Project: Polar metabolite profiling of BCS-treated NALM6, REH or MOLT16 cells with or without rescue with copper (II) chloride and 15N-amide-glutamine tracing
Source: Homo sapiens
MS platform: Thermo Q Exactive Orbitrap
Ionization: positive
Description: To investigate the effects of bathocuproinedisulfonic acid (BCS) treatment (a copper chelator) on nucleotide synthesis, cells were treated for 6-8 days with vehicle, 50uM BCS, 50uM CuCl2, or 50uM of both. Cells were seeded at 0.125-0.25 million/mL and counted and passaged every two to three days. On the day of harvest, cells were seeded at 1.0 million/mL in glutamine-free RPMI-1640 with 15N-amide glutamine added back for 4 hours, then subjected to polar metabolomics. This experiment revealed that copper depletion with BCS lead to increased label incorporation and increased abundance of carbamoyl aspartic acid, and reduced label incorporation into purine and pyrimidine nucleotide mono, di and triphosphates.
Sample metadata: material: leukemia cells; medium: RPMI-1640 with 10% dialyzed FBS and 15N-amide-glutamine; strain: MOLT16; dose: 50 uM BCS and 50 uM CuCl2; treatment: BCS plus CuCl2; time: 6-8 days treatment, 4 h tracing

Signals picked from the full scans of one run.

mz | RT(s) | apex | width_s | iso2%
464.083 | 515 | 6.1e5 | 7 | -
368.037 | 515 | 5.8e5 | 9 | -
147.077 | 515 | 3.8e5 | 19 | -
228.062 | 515 | 3.7e5 | 10 | -
363.083 | 515 | 3.5e5 | 13 | -
274.092 | 515 | 3.5e5 | 13 | -
144.029 | 515 | 3.1e5 | 20 | -
291.068 | 515 | 3.0e5 | 15 | -
129.018 | 515 | 2.9e5 | 10 | -
189.051 | 515 | 2.9e5 | 17 | -
180.051 | 515 | 2.8e5 | 6 | -
243.060 | 515 | 2.7e5 | 20 | -
345.041 | 515 | 2.4e5 | 15 | -
345.060 | 515 | 2.3e5 | 10 | -
272.039 | 515 | 2.3e5 | 7 | -
352.086 | 515 | 2.3e5 | 26 | -
334.075 | 515 | 2.2e5 | 10 | -
337.076 | 515 | 2.2e5 | 32 | -
407.080 | 515 | 2.0e5 | 26 | -
386.049 | 515 | 2.0e5 | 13 | -
338.341 | 515 | 1.9e5 | 41 | -
291.118 | 515 | 1.9e5 | 70 | -
414.045 | 515 | 1.9e5 | 7 | -
271.042 | 515 | 1.9e5 | 15 | -
274.054 | 515 | 1.8e5 | 10 | -
273.057 | 515 | 1.7e5 | 6 | -
244.042 | 515 | 1.7e5 | 6 | -
175.072 | 516 | 6.1e5 | 15 | -
469.039 | 516 | 4.8e5 | 9 | -
218.066 | 516 | 4.1e5 | 16 | -
364.067 | 516 | 3.7e5 | 10 | -
158.045 | 516 | 3.5e5 | 36 | -
401.067 | 516 | 3.1e5 | 15 | -
297.068 | 516 | 2.7e5 | 15 | -
118.050 | 516 | 2.6e5 | 17 | -
260.087 | 516 | 2.5e5 | 10 | -
284.097 | 516 | 2.1e5 | 23 | -
182.045 | 516 | 1.8e5 | 16 | -
361.075 | 516 | 1.5e5 | 13 | -
268.102 | 518 | 9.4e5 | 17 | -
306.081 | 518 | 9.0e5 | 15 | -
319.063 | 518 | 6.2e5 | 36 | -
184.024 | 518 | 5.1e5 | 13 | -
157.013 | 518 | 3.9e5 | 12 | -
369.022 | 518 | 3.2e5 | 10 | -
207.061 | 518 | 2.8e5 | 16 | -
228.050 | 518 | 2.5e5 | 26 | -
350.070 | 518 | 2.4e5 | 15 | -
365.117 | 518 | 2.3e5 | 38 | -
301.052 | 518 | 2.2e5 | 20 | -
456.070 | 518 | 2.1e5 | 32 | -
279.070 | 518 | 1.7e5 | 15 | -
423.124 | 518 | 1.5e5 | 35 | -
342.042 | 519 | 8.6e5 | 9 | -
275.075 | 519 | 7.6e5 | 34 | -
707.072 | 519 | 6.6e5 | 10 | -
497.059 | 519 | 6.3e5 | 9 | -
349.123 | 519 | 6.1e5 | 12 | -
179.041 | 519 | 5.9e5 | 10 | -
393.049 | 519 | 5.1e5 | 12 | -
177.044 | 519 | 5.1e5 | 10 | -
347.057 | 519 | 4.9e5 | 12 | -
175.043 | 519 | 4.8e5 | 22 | -
442.058 | 519 | 4.5e5 | 9 | -
391.052 | 519 | 3.9e5 | 12 | -
287.043 | 519 | 3.6e5 | 9 | -
395.045 | 519 | 3.2e5 | 9 | -
283.048 | 519 | 3.1e5 | 10 | -
721.051 | 519 | 3.1e5 | 12 | -
389.055 | 519 | 2.6e5 | 6 | -
132.058 | 519 | 2.5e5 | 13 | -
79.229 | 519 | 2.5e5 | 7 | -
174.998 | 519 | 2.3e5 | 10 | -
340.076 | 519 | 2.2e5 | 9 | -
342.101 | 519 | 2.1e5 | 22 | -
79.451 | 519 | 2.1e5 | 6 | -
375.090 | 519 | 2.0e5 | 16 | -
310.111 | 519 | 2.0e5 | 13 | -
191.038 | 519 | 1.9e5 | 12 | -
345.091 | 519 | 1.9e5 | 67 | -
158.165 | 519 | 1.9e5 | 47 | -
415.080 | 519 | 1.8e5 | 63 | -
412.144 | 519 | 1.8e5 | 9 | -
680.474 | 519 | 1.6e5 | 17 | -
448.049 | 521 | 7.2e5 | 10 | -
143.045 | 521 | 6.3e5 | 10 | -
285.046 | 521 | 5.6e5 | 9 | -
501.054 | 521 | 4.9e5 | 9 | -
311.107 | 521 | 3.9e5 | 7 | -
204.064 | 521 | 3.6e5 | 13 | -
111.019 | 521 | 3.6e5 | 12 | -
170.045 | 521 | 3.5e5 | 13 | -
124.073 | 521 | 3.4e5 | 9 | -
503.051 | 521 | 3.4e5 | 7 | -
194.085 | 521 | 2.7e5 | 36 | -
660.062 | 521 | 2.7e5 | 9 | -
495.063 | 521 | 2.5e5 | 7 | -
332.146 | 521 | 2.3e5 | 10 | -
301.102 | 521 | 2.3e5 | 50 | -
149.035 | 521 | 2.1e5 | 20 | -
150.027 | 521 | 1.9e5 | 7 | -
197.056 | 522 | 9.0e5 | 15 | -
106.086 | 522 | 8.0e5 | 29 | -
310.124 | 522 | 3.9e5 | 23 | -
450.047 | 522 | 3.4e5 | 9 | -
98.983 | 522 | 3.3e5 | 7 | -
458.122 | 522 | 2.4e5 | 9 | -
189.196 | 522 | 2.4e5 | 31 | -
451.118 | 522 | 2.2e5 | 22 | -
662.059 | 522 | 1.8e5 | 7 | -
122.097 | 524 | 9.3e5 | 259 | -
133.063 | 524 | 7.1e5 | 13 | -
146.165 | 524 | 4.1e5 | 23 | -
241.022 | 524 | 2.8e5 | 7 | -
180.113 | 524 | 2.6e5 | 55 | -
328.112 | 524 | 2.3e5 | 12 | -
218.113 | 524 | 2.0e5 | 15 | -
85.040 | 524 | 1.2e5 | 15 | -
255.059 | 525 | 5.6e5 | 20 | -
283.109 | 525 | 2.3e5 | 13 | -
117.114 | 525 | 1.1e5 | 10 | -
284.105 | 527 | 8.3e5 | 13 | -
371.041 | 527 | 2.7e5 | 29 | -
294.109 | 527 | 2.6e5 | 12 | -
393.101 | 527 | 2.2e5 | 31 | -
322.123 | 528 | 6.8e5 | 16 | -
135.096 | 528 | 5.0e5 | 16 | -
431.145 | 528 | 2.4e5 | 12 | -
424.144 | 528 | 2.0e5 | 19 | -
133.075 | 528 | 1.7e5 | 13 | -
151.087 | 528 | 1.4e5 | 23 | -
170.118 | 528 | 1.4e5 | 22 | -
221.018 | 528 | 1.2e5 | 12 | -
120.044 | 528 | 7.8e4 | 9 | -
676.059 | 529 | 8.6e5 | 7 | -
432.142 | 529 | 6.8e5 | 12 | -
203.103 | 529 | 6.0e5 | 6 | -
86.096 | 529 | 5.2e5 | 13 | -
71.073 | 529 | 4.5e5 | 15 | -
314.107 | 529 | 4.4e5 | 23 | -
276.194 | 529 | 3.2e5 | 15 | -
227.183 | 529 | 3.1e5 | 88 | -
337.088 | 529 | 2.9e5 | 13 | -
159.077 | 529 | 2.9e5 | 15 | -
199.060 | 529 | 2.4e5 | 19 | -
380.166 | 529 | 2.3e5 | 28 | -
198.186 | 529 | 2.2e5 | 12 | -
460.203 | 529 | 2.2e5 | 22 | -
377.165 | 529 | 2.1e5 | 23 | -
309.226 | 529 | 2.0e5 | 15 | -
121.040 | 529 | 1.8e5 | 10 | -
214.180 | 529 | 1.3e5 | 20 | -
192.046 | 529 | 1.2e5 | 12 | -
151.097 | 529 | 9.2e4 | 16 | -
98.984 | 531 | 6.2e5 | 13 | -
296.064 | 531 | 4.0e5 | 13 | -
515.213 | 531 | 3.5e5 | 10 | -
363.070 | 531 | 2.2e5 | 12 | -
288.055 | 531 | 1.9e5 | 12 | -
150.128 | 531 | 1.8e5 | 18 | -
667.133 | 531 | 1.5e5 | 12 | -
329.004 | 531 | 1.5e5 | 22 | -
270.102 | 531 | 1.4e5 | 23 | -
272.087 | 531 | 1.3e5 | 15 | -
178.159 | 531 | 1.2e5 | 19 | -
240.099 | 531 | 1.2e5 | 13 | -
166.026 | 531 | 1.2e5 | 7 | -
171.146 | 531 | 9.7e4 | 16 | -
405.207 | 532 | 3.1e5 | 15 | -
113.035 | 532 | 2.8e5 | 23 | -
252.120 | 532 | 2.8e5 | 13 | -
166.063 | 532 | 2.5e5 | 13 | -
211.019 | 532 | 1.8e5 | 15 | -
612.167 | 532 | 1.4e5 | 10 | -
313.142 | 532 | 1.3e5 | 13 | -
175.090 | 532 | 1.2e5 | 23 | -
281.139 | 532 | 1.2e5 | 23 | -
249.118 | 532 | 9.6e4 | 12 | -
209.154 | 532 | 9.2e4 | 16 | -
296.096 | 534 | 6.6e5 | 83 | -
90.055 | 534 | 4.0e5 | 15 | -
293.010 | 534 | 2.5e5 | 16 | -
309.128 | 534 | 1.4e5 | 15 | -
177.087 | 534 | 9.5e4 | 12 | -
408.112 | 535 | 4.8e5 | 31 | -
129.066 | 535 | 4.6e5 | 15 | -
300.069 | 535 | 2.0e5 | 41 | -
414.061 | 535 | 1.7e5 | 12 | -
207.061 | 535 | 1.4e5 | 12 | -
345.091 | 535 | 1.3e5 | 16 | -
204.033 | 535 | 1.3e5 | 6 | -
210.124 | 535 | 1.3e5 | 15 | -
284.076 | 535 | 1.3e5 | 13 | -
236.124 | 535 | 1.1e5 | 6 | -
334.123 | 537 | 4.1e5 | 12 | -
286.053 | 537 | 3.1e5 | 15 | -
213.048 | 537 | 2.6e5 | 28 | -
355.021 | 537 | 1.3e5 | 10 | -
406.096 | 537 | 1.3e5 | 13 | -
401.079 | 537 | 1.3e5 | 22 | -
331.112 | 537 | 1.1e5 | 15 | -
125.038 | 537 | 1.0e5 | 16 | -
407.128 | 537 | 9.7e4 | 12 | -
163.072 | 537 | 8.9e4 | 10 | -
310.111 | 537 | 8.5e4 | 15 | -
323.093 | 538 | 9.0e5 | 13 | -
395.014 | 538 | 2.9e5 | 19 | -
315.068 | 538 | 2.4e5 | 31 | -
282.081 | 538 | 2.4e5 | 16 | -
353.117 | 538 | 2.3e5 | 42 | -
207.098 | 538 | 2.0e5 | 19 | -
72.081 | 538 | 1.6e5 | 15 | -
227.055 | 538 | 1.2e5 | 22 | -
172.141 | 538 | 1.0e5 | 20 | -
229.199 | 538 | 1.0e5 | 10 | -
138.055 | 538 | 9.6e4 | 12 | -
216.050 | 538 | 8.4e4 | 12 | -
232.042 | 540 | 7.0e5 | 12 | -
391.097 | 540 | 6.0e5 | 12 | -
379.097 | 540 | 5.0e5 | 16 | -
223.092 | 540 | 4.7e5 | 19 | -
214.032 | 540 | 3.7e5 | 12 | -
164.067 | 540 | 3.1e5 | 22 | -
110.071 | 540 | 2.9e5 | 49 | -
383.011 | 540 | 2.3e5 | 12 | -
119.045 | 540 | 1.9e5 | 16 | -
228.111 | 540 | 1.6e5 | 9 | -
164.091 | 540 | 1.3e5 | 13 | -
138.092 | 540 | 1.1e5 | 13 | -
284.097 | 540 | 9.6e4 | 12 | -
272.075 | 540 | 9.1e4 | 12 | -
230.006 | 540 | 7.8e4 | 7 | -
118.079 | 541 | 9.5e5 | 23 | -
419.081 | 541 | 3.9e5 | 36 | -
248.035 | 541 | 3.8e5 | 7 | -
237.108 | 541 | 3.0e5 | 39 | -
358.072 | 541 | 1.9e5 | 23 | -
343.075 | 541 | 1.7e5 | 13 | -
356.070 | 541 | 1.5e5 | 18 | -
721.503 | 541 | 1.4e5 | 26 | -
312.091 | 541 | 1.3e5 | 19 | -
389.019 | 541 | 1.2e5 | 7 | -
202.083 | 541 | 1.2e5 | 10 | -
166.098 | 541 | 9.0e4 | 13 | -
261.071 | 541 | 9.0e4 | 9 | -
123.040 | 543 | 3.9e5 | 23 | -
332.077 | 543 | 1.4e5 | 9 | -
421.107 | 543 | 1.3e5 | 10 | -
147.092 | 543 | 1.1e5 | 19 | -
444.379 | 544 | 2.0e5 | 28 | -
338.131 | 544 | 1.8e5 | 9 | -
582.989 | 544 | 1.2e5 | 10 | -
73.790 | 546 | 5.0e5 | 12 | -
332.561 | 546 | 3.2e5 | 9 | -
317.122 | 546 | 1.6e5 | 7 | -
393.289 | 546 | 1.3e5 | 22 | -
686.093 | 547 | 6.7e5 | 10 | -
123.055 | 547 | 6.5e5 | 15 | -
85.048 | 547 | 6.4e5 | 6 | -
130.043 | 548 | 9.4e5 | 12 | -
131.042 | 548 | 5.7e5 | 7 | -
295.138 | 548 | 5.1e5 | 9 | -
152.045 | 548 | 3.5e5 | 9 | -
148.053 | 548 | 3.1e5 | 10 | -
848.126 | 548 | 2.7e5 | 10 | -
298.038 | 548 | 2.3e5 | 4 | -
192.038 | 548 | 1.9e5 | 7 | -
88.022 | 548 | 1.5e5 | 26 | -
437.091 | 550 | 6.8e5 | 17 | -
148.088 | 550 | 5.1e5 | 20 | -
130.040 | 550 | 4.4e5 | 17 | -
192.087 | 550 | 4.4e5 | 35 | -
85.052 | 550 | 3.5e5 | 9 | -
159.113 | 550 | 3.1e5 | 801 | -
131.058 | 550 | 2.2e5 | 7 | -
80.050 | 550 | 1.9e5 | 16 | -
308.096 | 550 | 1.8e5 | 7 | -
508.123 | 551 | 8.7e5 | 13 | -
130.058 | 551 | 7.6e5 | 19 | -
130.039 | 551 | 6.6e5 | 6 | -
116.071 | 551 | 5.5e5 | 6 | -
262.091 | 551 | 3.7e5 | 7 | -
507.127 | 551 | 3.6e5 | 12 | -
73.789 | 551 | 2.1e5 | 15 | -
211.108 | 551 | 2.0e5 | 35 | -
259.092 | 551 | 2.0e5 | 17 | -
420.318 | 551 | 1.7e5 | 39 | -
111.092 | 551 | 1.5e5 | 45 | -
113.107 | 551 | 1.2e5 | 26 | -
236.076 | 553 | 7.5e5 | 15 | -
103.052 | 553 | 4.1e5 | 13 | -
117.102 | 553 | 1.9e5 | 17 | -
290.240 | 553 | 1.8e5 | 31 | -
183.040 | 554 | 4.5e5 | 15 | -
101.071 | 554 | 3.9e5 | 13 | -
351.102 | 554 | 2.5e5 | 29 | -
266.086 | 556 | 6.5e5 | 31 | -
85.041 | 556 | 6.4e5 | 10 | -
75.031 | 556 | 3.8e5 | 9 | -
243.097 | 556 | 2.4e5 | 25 | -
362.107 | 556 | 2.1e5 | 38 | -
394.077 | 557 | 8.5e5 | 19 | -
130.035 | 557 | 4.4e5 | 13 | -
250.111 | 557 | 3.9e5 | 41 | -
377.027 | 557 | 2.1e5 | 23 | -
219.061 | 559 | 7.7e5 | 14 | -
148.122 | 559 | 4.2e5 | 12 | -
381.112 | 559 | 4.1e5 | 22 | -
327.007 | 559 | 2.0e5 | 23 | -
551.075 | 560 | 8.8e5 | 22 | -
144.982 | 560 | 5.1e5 | 36 | -
270.053 | 560 | 2.3e5 | 17 | -
154.050 | 560 | 2.0e5 | 25 | -
274.055 | 560 | 1.8e5 | 9 | -
360.149 | 562 | 7.2e5 | 13 | -
363.113 | 562 | 4.9e5 | 17 | -
272.043 | 562 | 2.0e5 | 9 | -
222.061 | 563 | 3.9e5 | 25 | -
458.086 | 563 | 3.2e5 | 13 | -
738.131 | 563 | 2.5e5 | 13 | -
517.130 | 563 | 2.4e5 | 17 | -
261.059 | 563 | 2.0e5 | 13 | -
368.047 | 563 | 1.8e5 | 7 | -
363.102 | 563 | 1.8e5 | 7 | -
227.066 | 564 | 8.5e5 | 12 | -
237.006 | 564 | 8.5e5 | 15 | -
492.115 | 564 | 7.8e5 | 12 | -
311.050 | 564 | 6.5e5 | 9 | -
234.080 | 564 | 5.9e5 | 14 | -
447.104 | 564 | 5.9e5 | 12 | -
179.045 | 564 | 5.1e5 | 12 | -
416.066 | 564 | 5.1e5 | 23 | -
742.090 | 564 | 4.2e5 | 13 | -
157.080 | 564 | 3.9e5 | 28 | -
267.060 | 564 | 3.5e5 | 13 | -
113.023 | 564 | 3.5e5 | 20 | -
320.060 | 564 | 3.4e5 | 16 | -
350.118 | 564 | 3.4e5 | 25 | -
264.084 | 564 | 2.9e5 | 9 | -
209.056 | 564 | 2.9e5 | 7 | -
666.130 | 564 | 2.8e5 | 12 | -
70.029 | 564 | 2.7e5 | 12 | -
393.081 | 564 | 2.6e5 | 17 | -
111.008 | 564 | 2.6e5 | 26 | -
126.019 | 564 | 2.0e5 | 9 | -
334.123 | 564 | 1.9e5 | 12 | -
202.083 | 564 | 1.9e5 | 12 | -
204.070 | 564 | 1.7e5 | 12 | -
307.065 | 564 | 1.5e5 | 12 | -
291.081 | 566 | 9.3e5 | 13 | -
743.087 | 566 | 7.3e5 | 12 | -
157.061 | 566 | 7.1e5 | 12 | -
255.016 | 566 | 6.8e5 | 17 | -
197.056 | 566 | 6.5e5 | 13 | -
204.044 | 566 | 5.8e5 | 19 | -
693.131 | 566 | 4.0e5 | 20 | -
214.032 | 566 | 3.9e5 | 15 | -
218.066 | 566 | 3.5e5 | 15 | -
435.019 | 566 | 3.5e5 | 15 | -
284.028 | 566 | 3.4e5 | 19 | -
421.107 | 566 | 3.4e5 | 10 | -
461.016 | 566 | 3.2e5 | 13 | -
398.015 | 566 | 2.8e5 | 16 | -
272.087 | 566 | 2.6e5 | 13 | -
344.096 | 566 | 2.6e5 | 17 | -
144.029 | 566 | 2.5e5 | 13 | -
216.050 | 566 | 2.5e5 | 7 | -
430.062 | 566 | 2.5e5 | 12 | -
317.077 | 566 | 2.4e5 | 12 | -
222.097 | 566 | 2.4e5 | 23 | -
376.066 | 566 | 2.2e5 | 16 | -
309.092 | 566 | 2.2e5 | 12 | -
262.102 | 566 | 2.1e5 | 17 | -
170.044 | 566 | 2.1e5 | 15 | -
289.053 | 566 | 2.0e5 | 16 | -
349.086 | 566 | 1.9e5 | 13 | -
304.113 | 566 | 1.8e5 | 17 | -
114.055 | 566 | 1.7e5 | 33 | -
204.087 | 566 | 1.5e5 | 7 | -
72.044 | 566 | 1.4e5 | 14 | -
377.117 | 566 | 1.3e5 | 17 | -
173.056 | 567 | 9.3e5 | 15 | -
393.102 | 567 | 7.5e5 | 16 | -
351.042 | 567 | 6.7e5 | 15 | -
190.071 | 567 | 6.6e5 | 12 | -
368.081 | 567 | 6.4e5 | 17 | -
296.096 | 567 | 5.0e5 | 15 | -
324.091 | 567 | 4.9e5 | 15 | -
248.076 | 567 | 4.8e5 | 10 | -
429.058 | 567 | 4.6e5 | 13 | -
312.091 | 567 | 4.1e5 | 13 | -
176.056 | 567 | 4.0e5 | 13 | -
567.051 | 567 | 3.7e5 | 25 | -
124.063 | 567 | 3.6e5 | 10 | -
405.112 | 567 | 3.3e5 | 15 | -
552.102 | 567 | 3.1e5 | 13 | -
552.077 | 567 | 3.1e5 | 19 | -
158.045 | 567 | 3.0e5 | 15 | -
256.092 | 567 | 2.8e5 | 13 | -
241.082 | 567 | 2.5e5 | 29 | -
